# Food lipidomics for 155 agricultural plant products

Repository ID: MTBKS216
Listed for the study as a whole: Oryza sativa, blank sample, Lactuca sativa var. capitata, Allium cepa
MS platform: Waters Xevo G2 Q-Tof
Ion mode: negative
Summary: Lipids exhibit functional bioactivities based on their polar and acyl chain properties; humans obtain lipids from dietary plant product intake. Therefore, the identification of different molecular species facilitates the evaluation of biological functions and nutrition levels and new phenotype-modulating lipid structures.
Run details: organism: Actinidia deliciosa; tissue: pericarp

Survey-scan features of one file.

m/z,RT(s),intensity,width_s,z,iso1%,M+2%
187.939,763,2.7e2,3,-,-,-
695.466,763,3.4e2,2,-,-,-
257.818,763,2.5e2,3,-,-,-
318.723,763,2.4e2,2,-,-,-
697.475,763,1.5e2,4,-,-,-
158.977,764,4.1e2,3,-,-,-
299.199,764,2.9e2,2,-,-,-
671.468,764,2.4e2,4,-,-,-
693.449,765,3.8e2,4,-,-,-
162.837,765,1.3e2,4,-,-,-
672.483,765,1.3e2,2,-,-,-
121.039,765,2.4e2,1,-,-,-
119.025,765,1.2e2,2,-,-,-
320.715,766,5.0e2,3,-,-,-
261.888,766,2.7e2,2,-,-,-
191.016,766,4.2e2,2,-,-,-
669.452,766,3.5e2,3,-,-,-
146.961,766,3.1e2,2,-,-,-
243.899,766,2.9e2,3,-,-,-
255.823,767,3.2e2,1,-,-,-
133.014,767,4.9e2,2,-,-,-
121.037,767,1.4e2,2,-,-,-
134.894,767,1.4e2,4,-,-,-
101.934,767,3.4e2,2,-,-,-
187.942,767,1.7e2,1,-,-,-
691.434,767,1.3e2,4,-,-,-
144.882,767,3.6e2,3,-,-,-
430.622,767,1.3e2,2,-,-,-
305.938,767,1.0e2,3,-,-,-
695.468,768,3.4e2,1,-,-,-
197.806,768,1.9e2,2,-,-,-
160.838,768,1.8e2,2,-,-,-
672.485,768,1.8e2,2,-,-,-
137.017,768,1.3e2,2,-,-,-
106.041,768,2.0e2,2,-,-,-
693.450,768,2.0e2,3,-,-,-
324.717,769,2.0e2,2,-,-,-
136.049,769,2.8e2,2,-,-,-
106.038,769,1.5e2,3,-,-,-
696.468,769,1.1e2,2,-,-,-
261.888,769,4.5e2,2,-,-,-
187.942,769,1.9e2,2,-,-,-
158.979,770,1.8e2,3,-,-,-
168.885,770,1.1e2,3,-,-,-
695.458,770,2.3e2,2,-,-,-
158.974,771,3.4e2,1,-,-,-
122.034,771,1.3e2,2,-,-,-
187.866,771,1.2e2,2,-,-,-
263.886,771,2.6e2,2,-,-,-
219.845,771,5.6e2,4,-,-,-
363.944,771,1.4e2,2,-,-,-
136.053,771,1.2e2,2,-,-,-
141.868,771,2.9e2,1,-,-,-
115.000,771,1.5e2,4,-,-,-
197.807,772,4.9e2,1,-,-,-
133.016,772,3.8e2,1,-,-,-
231.931,772,1.4e2,2,-,-,-
324.713,773,2.3e2,3,-,-,-
174.956,773,1.6e2,2,-,-,-
107.026,773,2.5e2,4,-,-,-
134.031,773,2.3e2,3,-,-,-
263.891,773,2.0e2,1,-,-,-
223.838,773,1.6e2,2,-,-,-
147.939,773,1.6e2,2,-,-,-
142.880,774,1.9e2,4,-,-,-
144.054,774,1.4e2,2,-,-,-
106.042,774,1.4e2,2,-,-,-
187.864,774,2.0e2,3,-,-,-
693.440,774,1.9e2,3,-,-,-
695.473,775,2.6e2,3,-,-,-
197.810,775,1.3e2,2,-,-,-
144.883,775,2.8e2,2,-,-,-
318.720,775,2.6e2,4,-,-,-
133.017,775,3.1e2,3,-,-,-
669.448,775,2.3e2,5,-,-,-
111.006,776,2.9e2,3,-,-,-
123.056,776,2.8e2,1,-,-,-
162.839,776,2.6e2,2,-,-,-
189.860,776,1.5e2,4,-,-,-
109.043,776,5.5e2,2,-,-,-
221.844,776,3.5e2,2,-,-,-
187.860,777,1.9e2,3,-,-,-
322.715,777,4.9e2,4,-,-,-
324.718,777,1.7e2,3,-,-,-
141.867,777,1.2e2,2,-,-,-
174.957,780,3.0e2,5,-,-,-
695.469,780,1.2e2,4,-,-,-
324.712,780,3.1e2,5,-,-,-
160.840,780,2.4e2,3,-,-,-
109.040,781,5.2e2,3,1,16,-
318.718,781,1.7e2,3,-,-,-
182.835,781,1.6e2,2,-,-,-
144.880,781,2.3e2,2,-,-,-
134.864,782,1.5e2,3,-,-,-
146.967,782,3.0e2,4,-,-,-
123.056,782,3.3e2,2,-,-,-
107.025,782,1.3e2,2,-,-,-
158.971,783,2.0e2,2,-,-,-
199.944,783,1.6e2,2,-,-,-
187.857,783,1.4e2,2,-,-,-
